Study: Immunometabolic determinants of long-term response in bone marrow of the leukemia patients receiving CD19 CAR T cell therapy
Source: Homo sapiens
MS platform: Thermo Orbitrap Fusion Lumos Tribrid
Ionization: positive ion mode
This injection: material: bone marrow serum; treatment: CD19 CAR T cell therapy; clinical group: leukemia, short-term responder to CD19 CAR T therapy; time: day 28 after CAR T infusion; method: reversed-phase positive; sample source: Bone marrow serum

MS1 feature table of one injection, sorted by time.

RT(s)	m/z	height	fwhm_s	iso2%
682	758.373	1.1e6	3	-
682	423.236	1.1e6	11	-
682	557.458	1.1e6	17	-
682	638.536	1.0e6	3	-
682	325.163	1.0e6	10	-
682	367.210	9.4e5	10	-
682	365.194	9.3e5	11	-
682	492.317	9.0e5	13	-
682	615.460	5.7e6	8	-
682	575.467	2.6e6	8	-
682	374.217	2.1e6	21	-
682	402.249	1.9e6	20	-
682	593.478	1.7e6	5	-
682	360.202	1.6e6	21	-
682	411.199	1.6e6	9	-
682	334.223	1.5e6	19	-
682	448.254	1.4e6	25	-
682	386.254	1.3e6	23	-
682	294.134	1.2e6	9	-
682	999.289	1.2e6	16	-
682	492.281	1.2e6	19	-
682	488.286	1.1e6	29	-
682	751.029	1.1e6	5	-
682	330.191	1.1e6	30	-
682	533.382	1.1e6	6	-
682	474.270	9.9e5	27	-
682	495.257	9.7e5	8	-
682	860.851	9.6e5	6	-
682	818.568	9.6e5	7	-
682	402.285	9.5e5	22	-
683	610.504	1.5e6	9	-
683	339.142	1.3e6	11	-
683	751.126	1.2e6	8	-
683	339.179	9.2e5	5	-
684	742.120	1.7e6	6	-
684	809.362	1.5e6	12	-
684	771.138	1.4e6	8	-
684	100.014	1.3e6	14	-
684	304.176	1.2e6	30	-
684	481.278	8.9e5	8	-
